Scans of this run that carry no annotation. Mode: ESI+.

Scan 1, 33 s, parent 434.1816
mz,intensity
91.043,370
111.043,395
127.039,345
138.044,419
145.049,333
157.101,493
159.062,666
169.099,950
188.056,321
200.045,383
201.069,999
235.039,333
252.083,345
257.200,740
279.042,333
306.122,617
313.208,395
313.983,469
318.114,444
323.161,568
326.217,333
336.095,370
349.147,419
374.168,333
380.152,333
407.085,407
417.161,654
420.856,395

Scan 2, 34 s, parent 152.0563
mz,intensity
89.057,140
121.066,378
123.011,82
123.036,49
128.019,93
133.086,71
135.009,71
135.032,189
135.103,60
136.012,52
138.047,90
147.001,79
147.029,63
152.058,999

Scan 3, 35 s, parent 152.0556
mz,intensity
89.057,148
100.024,54
110.010,69
110.032,47
121.063,272
121.082,77
127.044,79
128.016,74
130.063,84
135.030,232
140.003,47
152.057,999

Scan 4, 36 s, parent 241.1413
mz,intensity
90.048,87
101.059,116
111.042,90
112.081,80
118.068,74
125.080,96
134.062,154
135.837,151
137.966,93
141.084,96
141.105,402
145.038,67
147.837,77
151.083,87
153.073,71
159.043,87
168.035,90
175.085,96
179.114,241
181.050,84
181.161,74
196.135,536
205.107,145
205.133,376
206.097,106
223.144,999
224.068,84
237.998,96

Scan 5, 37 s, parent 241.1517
mz,intensity
96.083,143
101.058,184
111.053,94
121.077,115
123.089,104
124.074,132
131.065,143
141.101,292
153.069,115
165.091,122
179.029,101
179.119,268
182.081,87
186.090,115
196.104,205
196.136,167
198.009,87
198.115,91
205.097,94
205.132,484
206.032,111
206.088,178
206.131,94
207.080,115
223.145,999
224.113,125
225.115,104
238.016,111

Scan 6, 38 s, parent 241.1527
mz,intensity
109.003,15
123.053,18
124.082,29
126.053,35
127.048,18
138.064,28
140.081,16
141.099,82
148.075,17
151.984,27
160.134,24
162.057,35
178.120,22
179.117,43
190.964,20
194.089,38
196.131,19
205.133,116
206.097,43
216.063,26
222.125,16
223.146,335
224.057,17
224.099,34
224.153,60
234.052,18
239.125,16
241.155,999

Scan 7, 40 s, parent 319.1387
mz,intensity
124.945,89
127.037,86
131.000,86
141.050,67
154.084,93
157.101,86
158.082,67
187.145,70
199.098,80
204.116,67
210.140,67
214.113,77
215.077,89
219.097,86
220.993,83
234.991,96
237.027,70
240.057,105
253.977,96
261.079,89
275.200,70
281.084,115
289.085,86
301.019,73
304.094,83
317.034,73
317.170,80
319.136,999

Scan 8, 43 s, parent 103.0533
mz,intensity
83.943,53
88.021,74
96.053,95
103.054,999

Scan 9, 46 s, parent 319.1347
mz,intensity
120.083,91
165.109,83
168.108,72
169.059,120
194.116,69
198.084,104
217.098,72
218.118,64
224.980,77
228.141,75
229.082,75
230.080,77
241.127,64
259.145,59
260.091,67
265.117,61
271.135,67
272.071,72
289.082,77
300.029,61
300.124,59
301.138,80
304.891,59
312.804,59
317.114,107
317.138,83
317.175,150
319.135,999

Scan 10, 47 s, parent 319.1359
mz,intensity
118.083,94
134.019,72
172.140,107
175.098,94
178.067,85
194.076,94
201.076,151
205.037,85
246.922,72
254.137,75
259.125,60
267.876,94
272.139,85
274.035,79
279.947,66
285.897,66
288.041,69
289.057,60
303.107,85
317.131,82
319.140,999

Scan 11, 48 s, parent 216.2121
mz,intensity
80.050,193
84.949,207
86.094,186
116.068,999
128.106,145
129.101,193
132.903,124
135.056,138
145.133,220
151.111,220
169.048,234
170.967,172
172.929,110
173.039,193
181.037,110
198.075,158
199.183,413
214.092,193

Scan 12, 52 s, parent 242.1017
mz,intensity
86.094,73
96.079,79
97.028,128
98.974,76
101.078,70
114.967,67
124.078,67
125.983,73
156.071,82
160.162,76
161.107,125
180.971,86
195.121,116
196.129,70
205.129,64
208.025,64
216.025,86
221.141,138
224.150,82
242.100,999

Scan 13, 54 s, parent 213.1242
mz,intensity
89.062,137
126.091,85
131.930,64
133.083,149
143.997,76
149.939,64
151.094,58
153.090,61
155.975,73
162.007,143
170.082,64
173.039,82
173.897,55
177.107,85
195.123,999
195.966,67
196.128,73
213.122,465

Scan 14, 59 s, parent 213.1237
mz,intensity
89.060,144
114.068,44
121.081,66
123.094,57
125.986,32
128.070,87
133.084,36
146.060,52
147.082,43
150.969,36
159.089,50
166.099,37
170.079,50
177.104,85
178.105,39
195.121,999
196.124,84
197.152,32
207.064,69
213.125,263

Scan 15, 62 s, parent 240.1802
mz,intensity
89.059,517
121.100,379
122.028,379
135.046,517
140.064,465
147.061,327
149.957,534
156.075,740
175.063,379
193.074,620
195.124,999
203.979,947
211.937,568
217.130,551
221.135,362
222.008,465
223.116,706
223.143,276
224.057,379
238.084,362

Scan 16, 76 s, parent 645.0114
mz,intensity
212.926,231
244.102,314
246.987,223
257.027,173
280.843,182
289.086,207
292.909,182
295.687,306
333.943,297
392.891,198
408.002,165
473.843,306
497.994,314
499.868,231
603.022,248
622.018,347
629.007,388
631.503,231
642.007,231
645.011,999

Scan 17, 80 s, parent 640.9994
mz,intensity
83.011,491
185.949,280
256.012,350
267.938,438
276.093,473
312.096,315
320.182,526
350.719,438
396.125,298
419.996,280
421.345,403
430.952,386
467.039,333
477.011,473
490.856,579
495.570,438
500.056,386
534.469,701
573.557,456
574.557,386
588.981,579
602.017,806
612.985,421
622.005,491
624.456,298
637.997,403
639.208,280
641.008,999

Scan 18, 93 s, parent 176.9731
mz,intensity
81.068,555
87.042,755
119.045,355
128.953,999
133.065,488
134.941,533
136.929,644
136.946,555
142.034,733
158.004,821
171.959,466

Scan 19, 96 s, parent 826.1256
mz,intensity
126.004,108
166.998,93
167.964,87
188.073,392
205.100,165
221.032,69
248.957,69
262.110,102
290.006,75
292.006,69
292.936,111
307.024,78
351.963,96
386.160,96
448.840,63
459.075,96
459.527,102
513.945,60
517.228,96
519.341,93
541.936,69
572.936,66
622.032,999
623.036,197
695.969,72
734.143,57
755.019,108
767.927,60

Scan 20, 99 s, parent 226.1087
mz,intensity
83.067,70
107.082,65
131.974,48
132.967,78
150.984,73
158.084,81
159.093,92
159.972,67
161.051,78
166.925,51
170.961,43
185.943,57
186.958,46
202.976,73
207.108,67
209.094,121
209.134,81
213.030,57
218.123,83
222.096,48
226.106,999

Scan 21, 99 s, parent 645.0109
mz,intensity
224.976,178
232.931,155
257.971,163
264.932,194
271.881,232
288.031,232
343.963,178
364.081,132
434.878,147
438.699,201
452.312,163
454.873,155
455.994,224
465.722,178
474.066,194
474.304,248
505.111,147
505.583,232
515.138,194
547.019,217
549.951,163
555.062,132
578.958,232
579.232,132
591.062,263
605.070,132
641.510,395
645.019,999

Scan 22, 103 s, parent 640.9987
mz,intensity
161.027,578
229.042,447
320.003,631
331.099,789
355.909,421
362.309,999
364.078,710
369.010,578
371.040,500
371.069,421
380.114,447
399.847,552
399.989,421
409.953,473
416.112,500
437.003,578
439.028,763
439.091,500
475.189,500
504.654,684
504.839,421
518.004,473
526.119,578
541.033,657
602.049,631
602.797,421
615.031,447

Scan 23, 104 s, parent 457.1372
mz,intensity
116.070,88
121.069,82
133.069,120
140.065,79
213.120,72
237.036,79
257.983,132
284.809,126
317.075,76
317.866,88
319.127,79
319.949,69
327.160,98
349.956,120
358.101,69
373.182,72
374.899,72
392.147,79
399.057,88
422.946,88
426.946,69
429.813,85
439.104,72
445.652,76
454.203,82
455.102,72
455.156,76
457.133,999

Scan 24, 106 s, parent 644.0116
mz,intensity
144.072,55
154.191,71
155.005,35
169.078,45
196.062,65
209.035,39
209.136,45
212.947,37
238.108,39
291.145,41
352.017,53
397.963,71
416.082,35
485.984,59
488.098,45
497.994,57
509.120,37
529.019,57
532.542,63
538.016,41
553.153,69
597.027,43
602.007,63
605.697,43
608.040,47
623.877,59
641.021,199
644.009,999

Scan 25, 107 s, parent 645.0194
mz,intensity
171.972,221
209.077,232
249.091,290
283.059,290
288.918,372
320.009,314
333.939,290
339.085,325
388.841,256
397.136,267
418.134,221
424.157,290
437.136,244
441.849,198
456.214,267
484.007,383
520.990,198
527.529,221
549.992,279
577.054,244
599.119,209
599.446,209
602.952,221
620.940,209
622.033,476
624.023,383
641.522,593
645.011,999

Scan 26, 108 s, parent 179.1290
mz,intensity
91.054,359
105.030,328
119.051,999
130.999,437
133.980,515
134.060,578
147.034,468
155.977,905

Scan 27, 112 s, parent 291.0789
mz,intensity
85.009,73
107.047,91
131.008,61
131.057,109
145.017,64
148.988,61
150.078,79
176.987,64
194.086,88
197.982,94
198.087,70
199.101,109
201.006,70
207.055,188
210.101,85
222.073,64
226.073,67
239.078,118
243.151,188
243.176,166
244.152,88
248.061,73
250.052,100
264.055,61
266.872,79
289.088,999
289.169,236
291.081,820

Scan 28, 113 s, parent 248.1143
mz,intensity
115.007,67
148.058,51
177.030,58
178.083,40
179.007,49
189.070,67
194.086,56
202.069,221
204.094,36
204.116,96
207.116,62
215.061,49
216.083,36
217.100,74
223.001,47
225.002,54
230.105,45
233.097,54
248.115,999

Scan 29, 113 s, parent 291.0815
mz,intensity
84.079,73
128.063,108
133.016,75
137.053,75
159.036,73
159.089,113
168.074,81
191.034,70
194.115,106
201.072,86
219.040,86
224.063,108
226.013,83
227.115,70
233.073,70
243.157,216
244.158,78
246.927,78
247.087,103
249.126,83
250.011,106
251.079,73
256.190,70
272.097,118
276.926,93
289.092,999
289.172,176
291.082,956

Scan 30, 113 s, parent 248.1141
mz,intensity
119.048,47
131.977,57
145.027,43
172.079,35
172.111,41
177.002,49
178.962,61
194.071,78
195.002,59
202.070,198
213.097,35
214.063,69
215.083,35
216.084,47
217.097,43
219.109,57
221.095,45
224.044,72
230.098,86
248.115,999

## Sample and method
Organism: Homo sapiens
Instrument: maXis
Preparation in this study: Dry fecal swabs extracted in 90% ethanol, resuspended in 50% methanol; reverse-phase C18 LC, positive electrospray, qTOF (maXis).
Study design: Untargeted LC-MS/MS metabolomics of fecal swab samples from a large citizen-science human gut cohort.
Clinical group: unhealthy (not otherwise specified)
Material: feces
Extract: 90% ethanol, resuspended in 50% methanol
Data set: AmericanGut3K dataset
